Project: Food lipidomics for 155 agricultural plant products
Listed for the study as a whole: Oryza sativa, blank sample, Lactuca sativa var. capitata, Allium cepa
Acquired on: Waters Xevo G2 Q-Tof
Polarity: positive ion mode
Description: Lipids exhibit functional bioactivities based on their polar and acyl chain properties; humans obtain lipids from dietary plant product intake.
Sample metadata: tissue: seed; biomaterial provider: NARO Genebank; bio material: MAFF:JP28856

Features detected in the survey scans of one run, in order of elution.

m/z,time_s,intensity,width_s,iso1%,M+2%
195.104,135,9.4e2,3,-,-
274.161,135,7.7e2,3,-,-
195.122,135,7.3e2,4,-,-
239.133,135,7.1e2,3,-,-
173.080,135,7.0e2,4,-,-
255.236,135,6.4e2,3,-,-
246.171,135,9.2e2,9,-,-
182.191,135,8.5e2,4,-,-
225.107,135,6.8e2,7,-,-
237.148,135,6.8e2,6,-,-
157.090,136,1.1e3,5,-,-
139.049,136,9.6e2,8,-,-
101.059,136,7.8e2,7,-,-
253.173,136,6.4e2,7,-,-
156.079,136,6.3e2,3,-,-
833.597,136,5.7e2,5,-,-
169.090,136,1.8e3,4,-,-
209.120,136,1.0e3,6,-,-
253.144,136,8.3e2,6,-,-
181.125,136,7.3e2,6,-,-
269.136,136,6.8e2,2,-,-
153.094,136,6.4e2,2,-,-
175.095,137,6.7e2,2,-,-
241.140,137,6.5e2,4,-,-
185.083,137,6.0e2,7,-,-
241.215,137,5.8e2,6,-,-
137.097,137,5.7e2,8,-,-
237.155,137,9.8e2,6,-,-
223.137,137,8.3e2,2,-,-
239.124,137,6.0e2,6,-,-
211.098,137,8.2e2,3,-,-
225.149,137,6.5e2,6,-,-
187.102,137,6.3e2,3,-,-
813.539,137,5.6e2,3,-,-
814.552,138,1.7e3,2,52,-
171.101,138,7.9e2,7,-,-
232.155,138,7.3e2,2,-,-
199.098,138,6.9e2,3,-,-
183.104,138,1.9e3,3,-,-
269.249,138,1.1e3,8,-,-
525.380,138,8.3e2,3,-,-
269.180,138,6.3e2,3,-,-
651.445,138,6.2e2,1,-,-
405.265,138,6.8e2,2,-,-
203.126,138,6.3e2,2,-,-
125.095,138,6.2e2,1,-,-
810.524,139,8.5e2,2,-,-
119.091,139,7.5e2,2,-,-
255.122,139,7.2e2,6,-,-
272.148,139,6.6e2,8,-,-
833.577,139,6.2e2,3,-,-
251.129,139,6.0e2,7,-,-
255.190,139,5.7e2,2,-,-
650.431,139,1.6e3,2,-,-
205.087,139,1.2e3,2,-,-
183.136,139,1.0e3,1,-,-
141.091,139,9.8e2,2,-,-
241.145,139,7.0e2,10,-,-
831.551,139,5.7e2,3,-,-
227.196,139,5.8e2,3,-,-
151.096,139,1.0e3,1,-,-
239.129,139,9.5e2,3,-,-
245.139,139,9.5e2,3,-,-
197.118,139,7.3e2,3,-,-
181.086,139,6.7e2,5,-,-
241.103,139,5.6e2,1,-,-
211.096,140,9.6e2,2,-,-
187.098,140,8.5e2,1,-,-
256.265,140,8.5e2,3,-,-
193.125,140,7.8e2,3,-,-
227.202,140,6.7e2,4,-,-
290.158,140,6.6e2,2,-,-
143.073,140,5.5e2,2,-,-
337.277,140,1.1e3,3,-,-
830.558,140,9.9e2,2,-,-
295.189,140,8.5e2,2,-,-
288.181,140,7.5e2,3,-,-
225.151,140,6.4e2,5,-,-
814.553,140,1.3e3,3,-,-
269.245,140,1.1e3,2,-,-
195.123,140,9.5e2,2,-,-
328.276,140,8.3e2,2,-,-
812.534,140,6.5e2,2,-,-
393.239,140,1.8e3,2,-,-
197.156,140,1.1e3,1,-,-
255.158,140,8.2e2,2,-,-
199.094,140,5.6e2,2,-,-
229.144,141,2.0e3,3,-,-
263.238,141,1.7e3,3,-,-
271.193,141,6.1e2,3,-,-
286.173,141,5.9e2,3,-,-
129.104,141,1.3e3,2,-,-
281.246,141,1.3e3,2,-,-
228.203,141,1.1e3,2,-,-
195.138,141,1.0e3,2,-,-
127.077,141,6.5e2,3,-,-
125.097,141,6.2e2,2,-,-
373.313,141,1.2e3,3,-,-
267.122,141,8.3e2,2,-,-
213.114,142,1.4e3,9,-,-
253.179,142,1.0e3,4,-,-
199.101,142,8.3e2,3,-,-
241.146,142,7.5e2,2,-,-
134.118,142,6.3e2,5,-,-
243.124,142,6.0e2,2,-,-
205.088,142,1.3e3,2,-,-
171.149,142,1.2e3,15,-,-
225.113,142,1.2e3,11,-,-
171.105,142,8.8e2,13,-,-
260.145,142,8.5e2,3,-,-
169.123,142,7.2e2,6,-,-
267.160,142,6.2e2,1,-,-
209.117,142,1.2e3,3,-,-
201.113,142,1.1e3,10,-,-
846.548,142,1.0e3,4,-,-
274.164,142,1.0e3,2,-,-
153.091,142,7.8e2,10,-,-
271.154,142,6.7e2,4,-,-
229.107,142,7.2e2,2,-,-
139.054,142,5.6e2,4,-,-
253.145,143,1.1e3,11,-,-
302.187,143,5.6e2,4,-,-
714.472,143,1.1e3,8,-,-
118.068,143,7.3e2,3,-,-
197.155,143,5.7e2,3,-,-
403.233,143,7.8e2,4,-,-
318.192,143,5.8e2,4,-,-
281.139,143,5.7e2,2,-,-
182.190,144,5.6e2,6,-,-
251.172,144,1.1e3,3,-,-
141.092,144,8.6e2,12,-,-
830.550,144,7.9e2,3,-,-
567.381,144,7.4e2,6,-,-
243.158,144,6.1e2,3,-,-
139.050,145,9.8e2,15,-,-
225.115,145,7.5e2,7,-,-
165.094,145,5.6e2,9,-,-
246.170,145,7.3e2,3,-,-
293.174,145,6.8e2,8,-,-
187.097,146,8.7e2,4,-,-
354.338,146,7.1e2,4,-,-
190.958,146,1.6e3,18,-,-
197.119,146,8.7e2,8,-,-
288.184,146,6.7e2,5,-,-
157.086,147,1.2e3,7,-,-
137.099,147,9.2e2,3,-,-
185.122,147,8.9e2,3,-,-
392.285,147,7.8e2,2,-,-
211.097,147,7.3e2,3,-,-
239.129,147,7.0e2,5,-,-
244.155,147,9.6e2,5,-,-
812.548,147,9.1e2,4,-,-
354.342,147,8.1e2,2,-,-
183.103,147,1.9e3,9,-,-
255.163,147,1.2e3,2,-,-
267.135,147,7.8e2,2,-,-
199.097,147,7.6e2,5,-,-
121.101,147,6.1e2,5,-,-
257.211,147,5.9e2,2,-,-
258.137,147,5.7e2,2,-,-
283.264,147,1.0e3,9,-,-
115.076,147,9.2e2,3,-,-
139.075,147,7.8e2,7,-,-
295.152,147,6.5e2,5,-,-
181.081,147,6.3e2,1,-,-
296.261,147,6.0e2,2,-,-
245.142,148,8.0e2,5,-,-
187.101,148,7.7e2,3,-,-
101.062,148,6.2e2,4,-,-
255.196,148,5.9e2,5,-,-
151.096,148,5.8e2,4,-,-
482.321,148,1.3e3,3,28,-
271.151,148,6.8e2,2,-,-
127.077,148,6.2e2,2,-,-
234.136,148,5.8e2,3,-,-
195.101,148,5.6e2,3,-,-
353.344,149,1.3e3,8,-,-
151.100,149,1.1e3,4,-,-
227.202,149,8.2e2,5,-,-
269.138,149,6.8e2,3,-,-
121.123,149,6.7e2,5,-,-
223.131,149,6.3e2,6,-,-
211.097,149,8.5e2,3,-,-
293.172,149,7.6e2,2,-,-
262.170,149,6.0e2,2,-,-
814.554,149,1.5e3,6,-,-
185.081,149,7.3e2,3,-,-
205.088,149,1.4e3,9,-,-
213.111,149,1.3e3,5,-,-
246.173,149,8.5e2,3,-,-
167.110,149,7.6e2,2,-,-
813.554,149,6.8e2,3,-,-
812.540,150,1.6e3,4,-,-
209.119,150,1.2e3,3,-,-
199.174,150,9.6e2,2,-,-
419.312,150,6.5e2,2,-,-
283.261,150,6.5e2,3,-,-
179.109,150,6.4e2,1,-,-
225.150,150,6.2e2,7,-,-
213.183,150,1.3e3,1,-,-
